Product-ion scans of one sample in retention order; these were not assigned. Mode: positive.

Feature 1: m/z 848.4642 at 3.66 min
<peaks>
- 530.3392(6)
- 551.2620(10)
- 597.2711(16)
- 694.3265(200)
- 695.3296(82)
- 696.3297(25)
- 848.4636(999)
</peaks>

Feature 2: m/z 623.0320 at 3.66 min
<peaks>
- 289.9314(51)
- 331.9438(76)
- 351.9503(60)
- 393.9644(170)
- 413.9711(97)
- 415.9673(97)
- 455.9820(148)
- 457.9803(49)
- 475.9904(147)
- 477.9853(298)
- 540.0040(785)
- 541.0059(87)
- 558.0146(237)
- 623.0316(999)
</peaks>

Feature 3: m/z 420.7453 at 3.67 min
<peaks>
- 70.0312(35)
- 100.0827(101)
- 102.0625(524)
- 105.0413(44)
- 120.0758(175)
- 182.0435(52)
- 313.1474(40)
- 350.2964(136)
- 351.2830(58)
- 364.3127(40)
- 382.3239(999)
- 383.3278(242)
- 391.1988(69)
- 418.3033(115)
</peaks>

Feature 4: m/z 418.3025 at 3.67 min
<peaks>
- 88.0448(77)
- 100.0826(89)
- 102.0622(616)
- 105.0408(98)
- 120.0755(367)
- 297.2685(100)
- 313.1477(85)
- 350.2965(344)
- 351.2987(103)
- 364.3141(107)
- 382.3245(999)
- 383.3278(211)
- 391.1992(66)
- 418.3044(82)
</peaks>

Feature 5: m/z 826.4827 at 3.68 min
<peaks>
- 116.0437(296)
- 182.0432(85)
- 270.1933(474)
- 271.1966(84)
- 331.1382(145)
- 359.1342(452)
- 360.1370(104)
- 444.1902(999)
- 445.1934(276)
- 446.1907(76)
- 513.2765(73)
- 557.2783(148)
- 598.3295(62)
- 826.4800(94)
</peaks>

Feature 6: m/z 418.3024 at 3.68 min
<peaks>
- 70.0320(62)
- 88.0448(111)
- 102.0624(657)
- 105.0412(95)
- 120.0753(471)
- 297.2669(84)
- 313.1485(71)
- 350.2963(352)
- 351.2849(98)
- 364.3134(110)
- 382.3239(999)
- 383.3265(181)
- 386.2752(42)
- 391.1988(80)
</peaks>

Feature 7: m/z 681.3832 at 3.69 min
<peaks>
- 251.1109(23)
- 279.1443(24)
- 425.2094(149)
- 426.2124(35)
- 427.2165(6)
- 439.2234(9)
- 507.2898(46)
- 508.2925(13)
- 681.3831(999)
</peaks>

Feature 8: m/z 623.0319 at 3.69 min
<peaks>
- 289.9315(56)
- 331.9447(87)
- 351.9509(58)
- 393.9633(160)
- 413.9710(93)
- 415.9672(114)
- 455.9830(155)
- 457.9805(45)
- 475.9895(169)
- 477.9853(315)
- 540.0032(813)
- 541.0074(88)
- 558.0154(264)
- 623.0315(999)
</peaks>

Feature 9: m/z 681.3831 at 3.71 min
<peaks>
- 251.1114(29)
- 279.1442(34)
- 280.1485(5)
- 425.2087(187)
- 426.2127(45)
- 427.2135(8)
- 439.2253(9)
- 507.2901(61)
- 508.2932(20)
- 681.3829(999)
</peaks>

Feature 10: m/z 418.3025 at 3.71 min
<peaks>
- 70.0310(76)
- 88.0450(82)
- 102.0624(736)
- 105.0419(98)
- 120.0754(403)
- 283.2513(69)
- 313.1472(80)
- 350.2973(335)
- 351.2950(105)
- 364.3114(97)
- 382.3242(999)
- 383.3272(227)
- 386.2744(62)
- 418.3017(73)
</peaks>

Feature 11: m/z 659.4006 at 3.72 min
<peaks>
- 99.0148(314)
- 101.0308(158)
- 111.0164(455)
- 115.0481(338)
- 143.0465(999)
- 147.0929(147)
- 161.1110(179)
- 175.0769(193)
- 193.1039(181)
- 211.1152(161)
- 221.1364(269)
- 225.1322(183)
- 229.1273(139)
- 257.1602(178)
</peaks>

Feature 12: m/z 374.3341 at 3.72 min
<peaks>
- 105.0414(579)
- 106.0447(42)
- 131.0599(11)
- 148.0889(999)
- 149.0924(101)
- 374.3375(12)
</peaks>

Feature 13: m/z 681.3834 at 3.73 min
<peaks>
- 251.1114(24)
- 279.1445(31)
- 280.1477(5)
- 425.2093(170)
- 426.2125(37)
- 427.2164(6)
- 439.2262(7)
- 507.2900(53)
- 508.2946(14)
- 681.3832(999)
</peaks>

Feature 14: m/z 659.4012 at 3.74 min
<peaks>
- 99.0147(337)
- 111.0164(427)
- 115.0482(383)
- 143.0465(999)
- 147.0936(161)
- 161.1105(185)
- 175.0765(180)
- 193.1032(195)
- 207.1203(140)
- 211.1151(141)
- 221.1375(292)
- 225.1322(201)
- 229.1273(147)
- 257.1609(222)
</peaks>

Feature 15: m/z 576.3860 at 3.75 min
<peaks>
- 306.1933(60)
- 307.1971(12)
- 348.2059(24)
- 400.2769(22)
- 416.3085(21)
- 428.2720(315)
- 429.2754(84)
- 430.2780(13)
- 460.2992(144)
- 461.3032(43)
- 544.3590(256)
- 545.3625(81)
- 546.3654(18)
- 576.3857(999)
</peaks>

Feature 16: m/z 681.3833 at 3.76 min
<peaks>
- 251.1115(24)
- 279.1445(26)
- 425.2095(170)
- 426.2128(36)
- 427.2147(6)
- 507.2906(56)
- 508.2938(16)
- 681.3834(999)
</peaks>

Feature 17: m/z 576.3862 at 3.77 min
<peaks>
- 306.1935(68)
- 307.1975(11)
- 348.2061(24)
- 400.2754(24)
- 416.3077(26)
- 428.2721(325)
- 429.2756(90)
- 430.2786(13)
- 460.2990(155)
- 461.3024(41)
- 544.3592(260)
- 545.3625(84)
- 546.3672(15)
- 576.3858(999)
</peaks>

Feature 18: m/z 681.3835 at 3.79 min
<peaks>
- 251.1112(22)
- 279.1445(25)
- 425.2094(160)
- 426.2131(37)
- 427.2145(7)
- 507.2909(55)
- 508.2954(15)
- 681.3834(999)
</peaks>

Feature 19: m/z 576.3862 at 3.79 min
<peaks>
- 306.1938(65)
- 307.1975(13)
- 348.2062(27)
- 400.2763(27)
- 416.3076(27)
- 428.2720(346)
- 429.2752(96)
- 430.2783(13)
- 460.2995(156)
- 461.3033(50)
- 544.3595(263)
- 545.3633(88)
- 546.3646(19)
- 576.3859(999)
</peaks>

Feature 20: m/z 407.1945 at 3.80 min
<peaks>
- 77.0063(23)
- 79.0218(22)
- 103.0257(47)
- 105.0051(999)
- 105.0415(908)
- 106.0085(71)
- 106.0446(86)
- 225.0750(109)
- 251.0922(201)
- 252.0943(45)
- 303.1271(247)
- 304.1294(59)
- 329.1425(67)
- 407.1936(207)
</peaks>

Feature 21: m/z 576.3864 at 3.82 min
<peaks>
- 306.1934(65)
- 307.1970(11)
- 348.2062(24)
- 400.2762(28)
- 416.3086(25)
- 428.2722(329)
- 429.2751(86)
- 430.2790(13)
- 460.2996(151)
- 461.3022(41)
- 544.3594(261)
- 545.3627(86)
- 546.3661(16)
- 576.3862(999)
</peaks>

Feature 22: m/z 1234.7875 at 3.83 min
<peaks>
- 544.3599(16)
- 576.3859(999)
- 577.3894(320)
- 578.3917(63)
- 681.3832(268)
- 682.3865(85)
- 683.3884(23)
</peaks>

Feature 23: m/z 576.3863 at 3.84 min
<peaks>
- 306.1934(69)
- 307.1960(14)
- 348.2065(24)
- 400.2766(27)
- 416.3081(29)
- 428.2721(370)
- 429.2756(93)
- 430.2779(16)
- 460.2999(155)
- 461.3001(44)
- 544.3599(260)
- 545.3624(85)
- 546.3651(18)
- 576.3862(999)
</peaks>

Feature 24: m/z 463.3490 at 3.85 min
<peaks>
- 108.0532(20)
- 136.0511(513)
- 137.0547(49)
- 139.0877(29)
- 153.0797(147)
- 168.0808(999)
- 169.0840(108)
- 185.1089(698)
- 186.1121(86)
- 323.2228(270)
- 324.2261(50)
- 325.2379(329)
- 326.2417(75)
- 460.2549(24)
</peaks>

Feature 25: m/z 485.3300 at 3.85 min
<peaks>
- 100.0834(7)
- 105.0410(8)
- 345.2064(91)
- 346.2077(19)
- 347.2213(109)
- 348.2260(25)
- 481.2992(6)
- 483.3161(36)
- 485.3311(999)
</peaks>

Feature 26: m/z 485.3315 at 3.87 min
<peaks>
- 345.2054(90)
- 346.2089(17)
- 347.2219(115)
- 348.2253(22)
- 418.2205(7)
- 483.3155(32)
- 485.3311(999)
</peaks>

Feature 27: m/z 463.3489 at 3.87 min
<peaks>
- 108.0528(19)
- 136.0511(512)
- 137.0545(50)
- 139.0880(23)
- 153.0795(150)
- 168.0807(999)
- 169.0846(106)
- 185.1090(692)
- 186.1118(83)
- 293.2105(19)
- 323.2231(261)
- 324.2266(57)
- 325.2385(343)
- 326.2424(70)
</peaks>

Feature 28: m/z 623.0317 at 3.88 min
<peaks>
- 289.9320(60)
- 331.9450(95)
- 351.9513(66)
- 393.9643(170)
- 413.9698(106)
- 415.9665(129)
- 455.9824(161)
- 457.9789(52)
- 475.9888(179)
- 477.9857(330)
- 540.0038(822)
- 541.0059(93)
- 558.0152(261)
- 623.0312(999)
</peaks>

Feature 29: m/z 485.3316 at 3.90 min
<peaks>
- 120.0758(13)
- 345.2068(91)
- 346.2107(19)
- 346.2651(11)
- 347.2224(141)
- 348.2264(37)
- 368.2311(12)
- 382.2424(12)
- 418.2208(45)
- 420.2196(19)
- 432.2410(13)
- 482.4167(12)
- 483.3162(64)
- 485.3311(999)
</peaks>

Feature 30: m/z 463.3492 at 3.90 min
<peaks>
- 136.0511(499)
- 137.0559(40)
- 139.0874(48)
- 153.0804(130)
- 168.0809(999)
- 169.0844(92)
- 185.1090(643)
- 186.1126(84)
- 323.2221(162)
- 324.2253(33)
- 325.2386(326)
- 326.2411(57)
- 460.2538(91)
- 461.2574(47)
</peaks>

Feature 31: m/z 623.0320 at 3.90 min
<peaks>
- 289.9314(63)
- 331.9433(91)
- 351.9512(66)
- 393.9637(179)
- 413.9706(101)
- 415.9677(111)
- 455.9825(149)
- 457.9780(45)
- 475.9901(184)
- 477.9855(322)
- 540.0040(835)
- 541.0078(94)
- 558.0153(263)
- 623.0314(999)
</peaks>

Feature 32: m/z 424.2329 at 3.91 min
<peaks>
- 105.0410(125)
- 120.0751(312)
- 128.0823(111)
- 252.1449(236)
- 356.2273(999)
- 357.2303(204)
- 358.2250(248)
- 370.2421(321)
- 392.2041(823)
- 393.2075(240)
- 394.2028(563)
- 406.2209(295)
- 408.2178(165)
- 422.2978(107)
</peaks>

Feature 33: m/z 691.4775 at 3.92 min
<peaks>
- 689.4606(9)
- 691.4766(999)
</peaks>

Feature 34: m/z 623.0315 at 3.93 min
<peaks>
- 289.9308(49)
- 331.9435(88)
- 351.9503(62)
- 393.9634(164)
- 413.9702(111)
- 415.9660(101)
- 455.9831(148)
- 457.9789(46)
- 475.9889(160)
- 477.9855(294)
- 540.0035(784)
- 541.0060(87)
- 558.0150(252)
- 623.0311(999)
</peaks>

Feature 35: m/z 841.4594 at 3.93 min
<peaks>
- 251.1107(8)
- 397.2997(7)
- 425.2104(82)
- 426.2127(18)
- 439.2249(33)
- 440.2307(6)
- 667.3669(17)
- 668.3707(10)
- 764.4028(11)
- 841.4592(999)
</peaks>

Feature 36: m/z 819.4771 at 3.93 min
<peaks>
- 99.0146(201)
- 101.0314(83)
- 111.0167(480)
- 115.0481(293)
- 143.0464(999)
- 144.0501(108)
- 175.0763(244)
- 193.1040(123)
- 207.1205(112)
- 211.1161(120)
- 225.1322(143)
- 229.1274(208)
- 243.1441(192)
- 471.2893(87)
</peaks>

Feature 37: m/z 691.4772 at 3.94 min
<peaks>
- 689.4611(9)
- 691.4771(999)
</peaks>

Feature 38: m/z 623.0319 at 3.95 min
<peaks>
- 289.9310(49)
- 331.9443(98)
- 351.9513(56)
- 393.9639(181)
- 413.9708(114)
- 415.9670(104)
- 455.9832(152)
- 457.9800(49)
- 475.9896(173)
- 477.9861(299)
- 540.0034(832)
- 541.0062(81)
- 558.0146(262)
- 623.0315(999)
</peaks>

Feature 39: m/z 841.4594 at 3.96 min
<peaks>
- 251.1103(9)
- 402.2905(24)
- 403.2954(6)
- 425.2082(74)
- 426.2138(17)
- 438.2661(10)
- 439.2256(43)
- 535.3214(12)
- 571.2920(6)
- 667.3665(19)
- 668.3707(11)
- 764.4058(19)
- 765.4048(7)
- 841.4594(999)
</peaks>

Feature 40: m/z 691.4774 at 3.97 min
<peaks>
- 689.4615(7)
- 691.4771(999)
</peaks>

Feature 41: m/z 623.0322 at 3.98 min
<peaks>
- 289.9313(44)
- 331.9440(94)
- 351.9521(73)
- 393.9638(170)
- 413.9707(98)
- 415.9675(118)
- 455.9830(149)
- 457.9783(54)
- 475.9897(171)
- 477.9859(326)
- 540.0042(824)
- 541.0083(94)
- 558.0151(279)
- 623.0317(999)
</peaks>

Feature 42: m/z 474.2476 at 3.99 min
<peaks>
- 402.2916(999)
- 403.2952(230)
- 404.2980(26)
- 438.2694(132)
- 439.2733(36)
- 440.2668(39)
</peaks>

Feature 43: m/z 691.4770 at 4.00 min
<peaks>
- 689.4633(9)
- 691.4767(999)
</peaks>

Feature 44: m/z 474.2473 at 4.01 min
<peaks>
- 402.2910(999)
- 403.2946(220)
- 404.2974(28)
- 438.2689(443)
- 439.2722(103)
- 440.2666(121)
- 441.2692(18)
</peaks>

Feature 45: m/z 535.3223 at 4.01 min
<peaks>
- 279.1443(308)
- 280.1488(47)
- 281.1517(9)
- 402.2909(6)
- 491.3311(10)
- 532.3871(9)
- 535.3217(999)
</peaks>

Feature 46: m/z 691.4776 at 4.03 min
<peaks>
- 689.4593(9)
- 691.4774(999)
</peaks>

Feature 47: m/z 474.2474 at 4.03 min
<peaks>
- 402.2918(999)
- 403.2950(239)
- 404.2980(30)
- 438.2696(704)
- 439.2730(172)
- 440.2672(212)
- 441.2706(28)
</peaks>

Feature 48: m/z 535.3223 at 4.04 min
<peaks>
- 110.9774(5)
- 279.1443(348)
- 280.1471(54)
- 281.1501(8)
- 384.2586(8)
- 392.1946(5)
- 402.2915(8)
- 420.2369(5)
- 438.2678(6)
- 491.3326(9)
- 532.3868(11)
- 535.3220(999)
</peaks>

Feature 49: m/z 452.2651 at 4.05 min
<peaks>
- 88.0448(53)
- 120.0756(203)
- 348.2816(278)
- 349.2849(66)
- 362.2980(90)
- 384.2597(999)
- 385.2630(236)
- 386.2573(287)
- 398.2760(334)
- 399.2794(81)
- 400.2737(99)
- 416.2869(96)
- 420.2370(111)
- 422.2346(73)
</peaks>

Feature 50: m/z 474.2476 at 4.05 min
<peaks>
- 402.2914(834)
- 403.2954(174)
- 404.2983(24)
- 438.2695(999)
- 439.2731(233)
- 440.2676(302)
- 441.2710(37)
</peaks>

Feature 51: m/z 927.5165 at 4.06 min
<peaks>
- 402.2919(171)
- 403.2951(39)
- 438.2698(999)
- 439.2732(253)
- 440.2679(302)
- 441.2710(69)
- 474.2474(223)
- 475.2508(61)
- 476.2451(133)
- 477.2481(35)
- 478.2430(19)
</peaks>

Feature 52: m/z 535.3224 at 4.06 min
<peaks>
- 279.1445(340)
- 280.1482(46)
- 384.2610(7)
- 438.2686(7)
- 491.3310(13)
- 532.3881(8)
- 535.3223(999)
</peaks>

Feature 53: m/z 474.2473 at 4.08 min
<peaks>
- 402.2916(498)
- 403.2948(115)
- 404.2978(15)
- 438.2696(999)
- 439.2732(237)
- 440.2675(293)
- 441.2701(39)
</peaks>

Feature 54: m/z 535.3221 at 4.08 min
<peaks>
- 279.1439(344)
- 280.1473(54)
- 384.2607(6)
- 438.2691(12)
- 440.2623(5)
- 491.3296(11)
- 532.3899(7)
- 535.3219(999)
</peaks>

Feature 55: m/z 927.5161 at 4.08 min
<peaks>
- 402.2917(65)
- 403.2945(16)
- 438.2695(999)
- 439.2730(246)
- 440.2676(304)
- 441.2705(66)
- 474.2470(210)
- 475.2498(57)
- 476.2444(129)
- 477.2479(33)
- 478.2414(21)
</peaks>

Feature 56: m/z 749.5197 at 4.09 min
<peaks>
- 438.2712(5)
- 747.5041(6)
- 749.5198(999)
</peaks>

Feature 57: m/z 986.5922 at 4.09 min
<peaks>
- 399.1884(18)
- 438.2697(132)
- 439.2720(40)
- 440.2692(43)
- 474.2471(45)
- 476.2454(37)
- 531.2676(22)
- 532.2697(18)
- 533.2098(22)
- 535.2223(17)
- 535.3227(999)
- 536.3257(285)
- 537.3300(53)
- 695.3991(18)
</peaks>

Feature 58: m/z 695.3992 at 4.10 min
<peaks>
- 265.1280(11)
- 279.1448(36)
- 280.1483(6)
- 439.2253(145)
- 440.2296(36)
- 441.2321(6)
- 521.3065(18)
- 522.3094(6)
- 693.4482(7)
- 695.3987(999)
</peaks>

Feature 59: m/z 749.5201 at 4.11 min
<peaks>
- 695.4005(5)
- 747.5075(8)
- 749.5201(999)
</peaks>

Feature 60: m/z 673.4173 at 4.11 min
<peaks>
- 85.0334(151)
- 99.0148(223)
- 111.0166(383)
- 115.0483(293)
- 137.1083(207)
- 143.0466(999)
- 147.0936(151)
- 161.1105(213)
- 165.1063(153)
- 175.0758(190)
- 207.1205(271)
- 221.1368(268)
- 225.1322(339)
- 257.1606(213)
</peaks>

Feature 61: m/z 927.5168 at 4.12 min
<peaks>
- 402.2913(45)
- 403.2946(10)
- 438.2699(999)
- 439.2733(247)
- 440.2674(289)
- 441.2704(80)
- 474.2473(186)
- 475.2512(51)
- 476.2440(108)
- 477.2467(28)
- 478.2437(21)
- 695.3995(14)
</peaks>

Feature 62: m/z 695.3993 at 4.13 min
<peaks>
- 265.1284(11)
- 279.1443(39)
- 280.1474(6)
- 439.2258(155)
- 440.2292(36)
- 441.2326(6)
- 521.3060(21)
- 522.3094(6)
- 695.3993(999)
</peaks>

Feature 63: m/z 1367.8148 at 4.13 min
<peaks>
- 695.4000(999)
- 695.7516(11)
- 696.1466(10)
- 696.4031(448)
- 697.4055(111)
- 698.4068(18)
</peaks>

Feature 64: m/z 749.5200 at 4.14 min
<peaks>
- 695.3970(36)
- 696.4044(9)
- 747.5013(11)
- 749.5200(999)
</peaks>

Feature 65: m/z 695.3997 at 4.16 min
<peaks>
- 265.1280(9)
- 279.1447(32)
- 280.1479(6)
- 439.2260(138)
- 440.2298(32)
- 441.2317(5)
- 521.3068(20)
- 522.3102(5)
- 695.4000(999)
</peaks>

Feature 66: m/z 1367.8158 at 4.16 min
<peaks>
- 695.4006(999)
- 695.7517(16)
- 695.8448(10)
- 696.1476(15)
- 696.4034(584)
- 696.7582(10)
- 697.4059(147)
- 698.4069(23)
</peaks>

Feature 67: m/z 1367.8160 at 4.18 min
<peaks>
- 695.4009(999)
- 695.7515(19)
- 695.8447(13)
- 696.1480(17)
- 696.4033(679)
- 696.7584(12)
- 697.4061(169)
- 698.4067(27)
</peaks>

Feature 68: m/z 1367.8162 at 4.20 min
<peaks>
- 695.4009(999)
- 695.7515(20)
- 695.8450(14)
- 696.1479(19)
- 696.4035(747)
- 696.7585(14)
- 697.4060(186)
- 698.4064(29)
</peaks>

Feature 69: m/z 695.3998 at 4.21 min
<peaks>
- 265.1279(9)
- 279.1446(34)
- 280.1481(6)
- 439.2258(140)
- 440.2293(34)
- 441.2326(5)
- 521.3075(22)
- 522.3096(7)
- 695.3998(999)
</peaks>

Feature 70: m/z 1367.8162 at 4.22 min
<peaks>
- 695.4009(999)
- 695.7516(21)
- 695.8452(14)
- 696.1486(19)
- 696.4036(744)
- 696.7587(14)
- 697.4062(187)
- 698.4067(30)
</peaks>

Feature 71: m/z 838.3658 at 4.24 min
<peaks>
- 326.0291(606)
- 328.0275(615)
- 368.0416(999)
- 370.0402(832)
- 396.0746(566)
- 398.0728(561)
- 495.1460(805)
- 497.1444(743)
- 523.1782(521)
- 525.1779(511)
- 622.2496(543)
- 624.2477(562)
- 650.2811(505)
- 652.2802(522)
</peaks>

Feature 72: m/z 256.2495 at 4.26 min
<peaks>
- 74.0275(16)
- 83.0543(14)
- 88.0451(115)
- 93.0396(15)
- 102.0628(86)
- 116.0790(25)
- 121.0747(15)
- 130.0975(17)
- 133.0784(13)
- 144.1169(18)
- 158.1316(16)
- 161.1106(32)
- 172.1487(16)
- 256.2494(999)
</peaks>

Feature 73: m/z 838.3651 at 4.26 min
<peaks>
- 326.0290(819)
- 328.0273(679)
- 368.0414(999)
- 370.0393(921)
- 396.0743(714)
- 398.0718(641)
- 495.1465(823)
- 497.1446(810)
- 523.1784(732)
- 525.1762(715)
- 622.2473(613)
- 624.2465(672)
- 650.2807(607)
- 652.2797(662)
</peaks>

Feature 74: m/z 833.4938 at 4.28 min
<peaks>
- 99.0149(206)
- 111.0167(364)
- 115.0484(258)
- 143.0465(999)
- 175.0758(269)
- 225.1320(214)
- 243.1441(312)
- 326.0287(334)
- 368.0416(446)
- 396.0734(335)
- 495.1454(366)
- 523.1777(311)
- 622.2479(284)
- 650.2822(304)
</peaks>

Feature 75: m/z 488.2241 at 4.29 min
<peaks>
- 120.0755(297)
- 382.2443(344)
- 384.2408(107)
- 396.2608(104)
- 418.2217(999)
- 419.2237(243)
- 420.2193(639)
- 421.2221(144)
- 422.2178(95)
- 432.2387(334)
- 434.2360(205)
- 450.2499(102)
- 454.1985(151)
- 456.1965(150)
</peaks>

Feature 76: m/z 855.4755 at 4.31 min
<peaks>
- 439.2262(75)
- 440.2292(18)
- 681.3834(8)
- 736.3738(7)
- 778.4218(97)
- 779.4254(24)
- 780.4265(5)
- 855.4761(999)
</peaks>

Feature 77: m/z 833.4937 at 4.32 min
<peaks>
- 99.0151(169)
- 111.0165(343)
- 115.0484(248)
- 143.0466(999)
- 175.0763(260)
- 225.1324(202)
- 243.1441(283)
- 326.0291(185)
- 368.0416(245)
- 396.0739(191)
- 495.1459(193)
- 523.1781(178)
- 622.2490(153)
- 650.2809(154)
</peaks>

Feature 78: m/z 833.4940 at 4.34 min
<peaks>
- 75.0113(89)
- 99.0150(165)
- 111.0165(357)
- 115.0484(243)
- 137.1083(119)
- 143.0466(999)
- 144.0504(81)
- 175.0762(262)
- 207.1206(155)
- 225.1324(211)
- 243.1443(296)
- 326.0291(79)
- 368.0416(93)
- 485.3073(78)
</peaks>

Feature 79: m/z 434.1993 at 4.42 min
<peaks>
- 153.0382(110)
- 166.0474(38)
- 338.1612(30)
- 344.2322(180)
- 345.2360(40)
- 380.2103(999)
- 381.2133(245)
- 382.2078(311)
- 383.2111(46)
- 398.2214(326)
- 399.2247(76)
- 400.2194(105)
- 416.1880(31)
- 434.1996(54)
</peaks>

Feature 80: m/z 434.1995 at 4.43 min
<peaks>
- 152.0302(29)
- 153.0380(115)
- 166.0474(43)
- 338.1616(30)
- 344.2320(185)
- 345.2353(40)
- 380.2101(999)
- 381.2136(243)
- 382.2077(318)
- 383.2105(44)
- 398.2211(296)
- 399.2245(66)
- 400.2187(97)
- 434.1992(47)
</peaks>

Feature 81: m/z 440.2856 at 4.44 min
<peaks>
- 153.0374(165)
- 344.2321(136)
- 345.2354(125)
- 381.2135(260)
- 382.2076(999)
- 383.2106(569)
- 384.2078(221)
- 400.2187(293)
- 401.2217(151)
- 402.2195(75)
- 404.3069(619)
- 405.3110(170)
- 438.1945(66)
- 440.2847(95)
</peaks>

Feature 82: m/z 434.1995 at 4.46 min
<peaks>
- 153.0381(107)
- 166.0474(39)
- 338.1610(27)
- 344.2319(166)
- 345.2350(35)
- 380.2099(999)
- 381.2132(245)
- 382.2075(324)
- 383.2106(47)
- 398.2213(302)
- 399.2245(72)
- 400.2189(103)
- 416.1873(29)
- 434.1988(49)
</peaks>

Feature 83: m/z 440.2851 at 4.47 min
<peaks>
- 153.0378(82)
- 344.2316(79)
- 345.2350(76)
- 381.2134(148)
- 382.2073(669)
- 383.2104(370)
- 384.2067(174)
- 400.2183(187)
- 401.2204(81)
- 402.2197(50)
- 404.3070(999)
- 405.3105(257)
- 438.1936(37)
- 440.2848(228)
</peaks>

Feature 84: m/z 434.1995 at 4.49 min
<peaks>
- 152.0302(29)
- 153.0380(115)
- 166.0475(40)
- 338.1614(32)
- 344.2322(172)
- 345.2354(41)
- 380.2102(999)
- 381.2136(242)
- 382.2080(321)
- 383.2103(43)
- 398.2213(298)
- 399.2244(68)
- 400.2188(100)
- 434.1992(45)
</peaks>

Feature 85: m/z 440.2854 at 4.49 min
<peaks>
- 153.0379(49)
- 344.2310(38)
- 345.2348(34)
- 381.2122(72)
- 382.2077(315)
- 383.2103(168)
- 384.2072(74)
- 400.2181(92)
- 401.2221(39)
- 402.2206(19)
- 404.3071(999)
- 405.3108(258)
- 406.3140(32)
- 440.2851(169)
</peaks>

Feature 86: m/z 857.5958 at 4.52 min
<peaks>
- 404.3074(999)
- 405.3108(248)
- 406.3135(31)
- 434.2974(12)
- 435.3011(10)
- 440.2852(234)
- 441.2886(57)
- 442.2831(67)
- 443.2866(12)
</peaks>

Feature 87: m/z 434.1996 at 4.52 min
<peaks>
- 134.0712(40)
- 152.0306(32)
- 153.0385(127)
- 166.0472(47)
- 344.2316(182)
- 345.2342(34)
- 380.2103(999)
- 381.2131(231)
- 382.2076(326)
- 383.2094(43)
- 398.2210(270)
- 399.2243(64)
- 400.2195(95)
- 434.2001(46)
</peaks>

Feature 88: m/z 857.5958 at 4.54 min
<peaks>
- 404.3075(999)
- 405.3110(249)
- 406.3137(31)
- 440.2855(206)
- 441.2887(52)
- 442.2835(59)
- 443.2870(11)
</peaks>

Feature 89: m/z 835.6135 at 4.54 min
<peaks>
- 120.0755(150)
- 350.2970(326)
- 351.2999(76)
- 364.3131(103)
- 382.3244(355)
- 383.3275(85)
- 386.2751(739)
- 387.2786(176)
- 388.2731(208)
- 400.2911(284)
- 402.2890(79)
- 418.3024(999)
- 419.3060(242)
- 420.3006(289)
</peaks>

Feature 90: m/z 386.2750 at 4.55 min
<peaks>
- 129.0525(14)
- 130.0600(13)
- 350.2971(999)
- 351.3001(206)
- 352.3043(26)
- 386.2756(177)
</peaks>

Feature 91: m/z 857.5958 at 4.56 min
<peaks>
- 404.3074(999)
- 405.3108(246)
- 406.3136(31)
- 440.2853(193)
- 441.2885(49)
- 442.2835(55)
- 443.2868(12)
</peaks>

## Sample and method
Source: Moorena bouillonii
Mass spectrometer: impact HD
This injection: material: cyanobacterial biomass; setting: Guam; shrimp association: shrimp; latitude and longitude as deposited: 13.60 N, 144.84 E; extract: dichloromethane-methanol (2:1)
Dataset: Moorena bouillonii extracts
